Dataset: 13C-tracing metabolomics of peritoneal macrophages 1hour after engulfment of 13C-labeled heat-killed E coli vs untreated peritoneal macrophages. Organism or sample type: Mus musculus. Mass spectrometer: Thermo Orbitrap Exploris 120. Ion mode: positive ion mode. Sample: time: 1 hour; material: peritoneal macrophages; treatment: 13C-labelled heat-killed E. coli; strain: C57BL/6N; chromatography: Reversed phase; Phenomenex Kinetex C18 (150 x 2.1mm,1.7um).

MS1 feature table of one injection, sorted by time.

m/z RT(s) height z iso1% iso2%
385.346 136 6.5e4 - - -
768.589 136 7.9e5 - - -
681.495 136 6.2e5 2 63 -
683.973 136 3.5e5 2 63 -
740.557 136 2.7e5 - - -
520.509 136 2.3e5 1 32 -
816.589 136 1.3e5 - - -
738.544 136 1.2e5 - - -
123.080 136 9.8e4 - - -
327.214 136 9.5e4 - - -
521.327 136 9.1e4 - - -
161.082 136 8.0e4 - - -
523.805 136 7.0e4 - - -
243.211 136 6.9e4 - - -
113.071 136 1.3e6 - - -
99.056 136 9.5e5 - - -
407.183 136 8.3e5 1 19 -
311.164 136 6.5e5 1 22 -
333.146 136 6.4e5 1 19 -
101.035 136 3.5e5 - - -
385.379 136 3.3e5 1 23 -
115.050 136 2.0e5 - - -
385.201 136 1.4e5 - - -
514.395 136 1.1e5 - - -
753.524 136 1.0e5 - - -
856.585 136 1.0e5 1 75 -
686.452 136 7.4e4 - - -
211.169 136 7.0e4 - - -
163.991 136 6.5e4 - - -
197.154 136 3.2e5 - - -
470.369 136 2.2e5 - - -
272.222 136 2.0e5 - - -
753.562 136 1.4e5 - - -
797.084 136 1.1e5 - - -
714.542 136 1.0e5 - - -
820.584 136 7.1e4 - - -
111.020 137 1.4e6 - - -
538.520 137 8.9e5 - - -
209.154 137 8.6e5 - - -
757.556 137 7.1e5 1 21 -
319.224 137 2.6e5 1 25 -
746.511 137 2.0e5 1 48 -
271.227 137 1.9e5 - - -
314.269 137 1.1e5 - - -
475.324 137 8.8e4 - - -
743.576 137 8.8e4 - - -
644.391 137 7.6e4 - - -
672.982 137 6.7e4 - - -
810.601 137 1.4e6 1 51 -
832.585 137 6.8e5 1 53 -
537.395 137 5.4e5 1 36 -
769.592 137 3.7e5 - - -
828.552 137 3.7e5 1 46 14
428.373 137 3.3e5 1 24 -
836.617 137 2.5e5 - - -
426.343 137 2.3e5 - - -
785.590 137 1.7e5 - - -
835.604 137 1.7e5 - - -
238.217 137 1.5e5 - - -
431.298 137 1.5e5 - - -
797.625 137 1.5e5 - - -
414.227 137 1.3e5 - - -
858.600 137 1.1e5 - - -
664.437 137 1.0e5 - - -
670.612 137 1.0e5 1 49 -
419.183 137 9.1e4 - - -
532.440 137 8.3e4 - - -
480.272 137 7.3e4 - - -
136.048 137 6.9e4 - - -
778.572 137 6.8e4 - - -
113.071 137 5.6e5 - - -
382.316 137 3.1e5 - - -
387.272 137 2.7e5 - - -
360.363 137 2.7e5 1 28 -
766.573 137 2.2e5 1 47 -
798.542 137 1.7e5 - - -
194.140 137 8.7e4 - - -
817.592 137 8.4e4 - - -
243.136 137 8.3e5 1 17 -
794.606 137 4.1e5 - - -
343.245 137 3.1e5 - - -
86.952 137 3.1e5 - - -
796.583 137 3.0e5 - - -
338.290 137 2.8e5 - - -
854.569 137 2.0e5 1 58 -
783.069 137 1.9e5 - - -
321.264 137 1.7e5 - - -
818.605 137 1.5e5 1 44 -
89.843 137 1.4e5 - - -
741.561 137 1.4e5 - - -
790.575 137 1.4e5 - - -
87.064 137 1.3e5 - - -
221.154 137 1.2e5 - - -
770.565 137 1.2e5 - - -
207.138 137 1.1e5 - - -
778.538 137 1.1e5 - - -
674.512 137 8.5e4 - - -
780.589 137 7.8e4 - - -
650.968 137 7.5e4 - - -
739.547 137 6.5e4 - - -
659.482 138 6.9e5 2 77 -
796.622 138 2.9e5 - - -
299.219 138 2.4e5 - - -
742.572 138 1.8e5 - - -
102.092 138 1.8e5 - - -
284.162 138 1.1e5 - - -
726.506 138 9.3e4 - - -
664.939 138 9.0e4 - - -
755.542 138 6.6e4 - - -
430.389 138 1.6e6 1 27 3
661.960 138 3.8e5 2 74 -
289.154 138 3.4e5 - - -
277.237 138 1.7e5 - - -
294.264 138 1.6e5 - - -
219.195 138 1.3e5 - - -
241.177 138 9.8e4 - - -
211.109 138 9.6e4 - - -
235.169 138 1.0e6 1 15 -
530.288 138 5.3e5 1 35 -
752.521 138 1.8e5 - - -
200.201 138 1.5e5 - - -
552.270 138 1.3e5 - - -
294.206 138 1.2e5 - - -
179.093 138 9.9e4 - - -
221.117 138 7.7e4 - - -
249.185 138 2.0e5 - - -
178.109 138 6.8e4 - - -
124.087 139 6.2e5 - - -
140.068 139 2.1e5 - - -
204.138 139 1.5e5 - - -
142.098 139 7.9e4 - - -
112.520 139 6.6e4 - - -
300.290 139 2.5e5 1 26 -
708.490 139 1.5e5 - - -
265.144 139 1.4e5 - - -
642.926 139 9.1e4 - - -
434.807 139 8.3e4 - - -
628.955 139 8.2e4 2 53 -
365.136 140 1.0e6 1 20 -
87.092 140 4.0e5 - - -
330.264 140 4.0e5 1 23 -
664.464 140 2.0e5 1 48 -
162.104 140 1.8e5 - - -
136.087 140 9.5e4 - - -
315.235 140 7.8e4 - - -
323.275 140 7.2e4 - - -
637.469 140 1.0e6 2 72 -
702.214 140 8.3e5 1 55 46
335.219 140 8.3e5 1 18 12
639.946 140 6.8e5 2 66 -
209.154 140 4.2e5 - - -
620.437 140 3.3e5 1 34 -
163.075 140 3.0e5 - - -
609.340 140 1.9e5 - - -
343.154 140 1.7e5 - - -
642.424 140 1.3e5 - - -
99.014 140 1.2e5 - - -
360.181 140 1.0e5 - - -
625.393 140 1.0e5 - - -
447.347 140 8.4e4 - - -
313.143 140 7.5e4 - - -
311.219 140 4.5e5 1 21 -
576.411 140 3.7e5 1 30 -
707.169 140 2.2e5 1 58 42
145.122 140 1.4e5 - - -
604.385 140 1.3e5 - - -
581.366 140 1.2e5 - - -
289.237 140 2.1e5 - - -
445.256 140 1.4e5 - - -
532.385 141 3.6e5 1 38 -
361.222 141 2.5e5 - - -
444.309 141 2.0e5 - - -
537.340 141 1.8e5 - - -
124.087 141 8.6e5 - - -
113.071 141 7.7e5 - - -
282.279 141 7.4e5 1 17 -
110.071 141 6.4e5 - - -
221.154 141 6.1e5 1 18 -
99.056 141 5.5e5 - - -
383.204 141 4.5e5 1 21 -
322.272 141 4.2e5 - - -
111.092 141 4.0e5 - - -
488.358 141 3.5e5 1 28 -
401.341 141 3.1e5 1 34 -
559.517 141 2.2e5 1 42 -
493.314 141 2.0e5 1 30 -
228.232 141 9.3e4 - - -
378.248 141 9.0e4 - - -
621.415 141 8.5e4 - - -
125.071 141 7.4e4 - - -
102.128 141 1.5e6 - - -
101.071 141 4.8e5 - - -
444.332 141 2.6e5 1 28 -
449.287 141 2.4e5 1 28 -
101.035 141 2.3e5 - - -
400.378 141 2.1e5 1 29 -
469.293 141 1.8e5 1 27 -
138.103 141 1.5e5 - - -
123.079 141 1.1e5 - - -
303.232 141 7.9e4 - - -
675.517 141 6.5e4 - - -
640.536 141 6.4e4 - - -
400.306 141 3.3e5 1 24 -
405.261 141 2.6e5 1 27 -
572.437 141 2.0e5 - - -
620.411 141 1.5e5 2 76 -
556.304 141 8.2e4 - - -
809.117 141 7.0e4 - - -
810.092 141 6.8e4 - - -
617.933 142 9.2e5 2 68 -
356.280 142 2.4e5 - - -
361.235 142 2.0e5 - - -
606.942 142 8.4e4 2 95 -
727.451 142 8.0e4 2 90 -
615.455 142 1.6e6 2 66 -
528.411 142 3.7e5 1 28 -
533.366 142 1.4e5 - - -
705.437 142 9.3e4 - - -
68.384 142 8.2e4 - - -
707.915 142 6.6e4 2 73 -
484.384 142 6.4e5 1 25 -
312.362 142 3.0e5 1 22 -
233.190 142 1.8e5 - - -
489.340 142 1.6e5 - - -
683.424 142 1.3e5 2 58 -
405.167 142 9.7e4 - - -
686.403 142 8.5e4 - - -
279.159 143 1.1e6 1 19 -
367.167 143 1.1e5 - - -
663.889 143 6.9e4 - - -
440.358 143 7.3e5 1 24 -
149.023 143 4.0e5 - - -
445.314 143 4.0e5 1 25 -
661.411 143 1.4e5 2 79 -
258.243 143 1.2e5 - - -
205.086 143 1.2e5 - - -
99.056 143 6.0e5 - - -
101.035 143 3.1e5 - - -
639.398 143 1.5e5 2 79 -
641.876 143 1.0e5 2 80 -
584.929 143 9.6e4 2 74 -
269.247 143 9.3e4 - - -
291.229 143 8.7e4 - - -
595.920 143 1.2e6 2 66 -
396.332 143 1.1e6 1 19 -
357.261 143 1.1e6 1 20 -
352.306 143 1.0e6 1 19 -
401.287 143 9.2e5 1 22 -
617.385 143 1.9e5 2 91 -
65.938 143 1.2e5 - - -
379.305 143 1.1e5 - - -
502.348 143 1.0e5 - - -
422.309 143 8.3e4 - - -
444.291 143 7.1e4 - - -
66.214 143 6.5e4 - - -
313.235 144 1.1e6 1 16 -
308.280 144 6.7e5 1 20 -
291.253 144 5.9e5 1 17 -
335.279 144 4.2e5 - - -
153.113 144 4.1e5 - - -
167.129 144 2.2e5 - - -
598.398 144 2.1e5 2 85 -
122.071 144 1.9e5 - - -
192.124 144 1.3e5 - - -
537.536 144 1.3e5 - - -
136.087 144 1.2e5 - - -
115.050 144 1.1e5 - - -
619.862 144 1.0e5 - - -
103.087 144 9.6e4 - - -
190.109 144 9.6e4 - - -
339.208 144 9.5e4 - - -
142.098 144 9.1e4 - - -
65.994 144 7.5e4 - - -
482.813 144 6.7e4 - - -
128.118 144 7.7e5 - - -
124.087 144 7.2e5 - - -
126.103 144 6.9e5 - - -
110.071 144 6.6e5 - - -
101.071 144 5.5e5 - - -
113.071 144 5.1e5 - - -
111.092 144 4.7e5 - - -
112.087 144 3.5e5 - - -
595.372 144 1.9e5 2 67 -
129.066 144 1.4e5 - - -
131.082 144 1.4e5 - - -
178.109 144 1.1e5 - - -
480.335 144 1.0e5 - - -
597.849 144 9.9e4 2 83 -
98.072 144 7.3e4 - - -
321.167 144 4.1e5 - - -
343.148 144 2.6e5 - - -
575.836 144 1.1e5 - - -
460.800 144 7.4e4 - - -
612.181 144 2.3e5 1 36 -
573.359 144 1.5e5 2 76 -
876.572 144 1.0e5 - - -
444.405 144 9.2e4 - - -
443.240 144 8.2e4 - - -
551.847 145 8.0e4 - - -
235.169 145 1.0e5 - - -
553.823 145 9.2e4 - - -
573.907 145 1.2e6 2 69 -
375.120 145 2.9e5 - - -
353.139 145 2.6e5 - - -
810.558 145 7.3e4 - - -
610.184 146 6.2e5 1 51 -
371.183 146 3.1e5 - - -
311.126 146 2.1e5 - - -
562.916 146 1.0e5 2 79 -
349.201 146 8.6e4 - - -
576.384 146 2.1e5 2 71 -
770.062 146 7.3e4 - - -
111.522 146 8.6e4 - - -
648.629 146 8.5e4 - - -
540.536 146 7.3e4 - - -
98.512 146 1.3e6 - - -
722.506 146 2.6e5 1 41 -
850.555 146 1.7e5 - - -
727.461 146 6.7e4 - - -
110.071 147 6.5e5 - - -
124.087 147 6.2e5 - - -
126.103 147 5.9e5 - - -
772.526 147 3.8e5 1 48 -
795.575 147 2.4e5 - - -
754.539 147 1.3e5 1 49 -
683.435 147 9.5e4 - - -
712.500 147 7.6e4 - - -
786.092 147 6.5e4 - - -
720.549 147 6.4e4 - - -
750.544 147 1.7e6 - - -
744.555 147 6.1e5 1 47 -
113.071 147 4.8e5 - - -
467.102 147 3.7e5 1 30 22
678.479 147 3.4e5 1 33 27
163.098 147 2.7e5 - - -
717.455 147 1.1e5 1 31 -
794.508 147 8.8e4 - - -
83.394 147 7.0e4 - - -
403.233 147 1.3e6 1 22 -
99.056 147 5.1e5 - - -
634.453 147 4.9e5 1 33 -
772.078 147 1.2e5 - - -
639.408 147 1.1e5 - - -
399.272 147 8.2e4 - - -
448.291 147 8.1e4 - - -
462.147 147 6.9e4 - - -
551.894 147 1.3e6 2 69 -
554.371 147 2.3e5 2 53 -
540.903 147 1.2e5 2 96 -
355.245 147 9.6e4 - - -
339.289 147 7.6e4 - - -
590.427 148 4.9e5 1 31 -
454.374 148 1.3e5 - - -
595.382 148 1.2e5 - - -
546.400 148 4.7e5 1 31 -
551.355 148 1.8e5 1 34 -
502.374 148 3.7e5 1 30 -
507.329 149 2.2e5 1 37 -
458.348 149 3.5e5 1 28 -
414.321 149 2.7e5 1 28 -
463.303 149 2.7e5 1 34 -
529.881 149 1.5e6 2 54 -
507.272 149 3.8e5 1 36 -
502.317 149 3.7e5 1 29 -
419.277 149 3.5e5 1 24 -
532.358 149 2.3e5 2 66 -
370.295 149 2.0e5 - - -
485.290 149 1.9e5 - - -
530.348 149 9.8e4 - - -
498.400 149 7.0e4 - - -
214.217 149 6.4e4 - - -
190.135 150 4.1e5 - - -
375.251 150 2.2e5 1 22 -
518.889 150 1.2e5 - - -
124.087 150 5.2e5 - - -
343.131 150 1.1e6 1 15 5
410.348 150 3.6e5 1 23 -
415.303 150 3.0e5 1 24 -
399.358 150 1.1e5 - - -
384.158 150 9.5e4 - - -
479.106 150 7.1e4 - - -
421.340 150 6.9e4 - - -
751.547 150 7.7e5 - - -
371.277 150 4.6e5 1 21 -
366.321 150 4.3e5 1 21 -
411.119 150 2.3e5 1 20 -
349.295 150 1.6e5 - - -
371.101 150 1.6e5 - - -
443.241 150 1.1e5 - - -
646.456 150 1.1e5 - - -
529.382 150 7.4e4 - - -
668.469 150 7.3e4 2 76 -
800.673 150 6.8e4 - - -
463.131 151 5.9e5 1 26 17
485.113 151 4.0e5 1 34 20
480.157 151 3.4e5 1 35 -
322.295 151 3.3e5 1 17 -
445.120 151 2.8e5 1 26 20
297.082 151 9.7e4 - - -
636.424 151 8.9e4 1 39 -
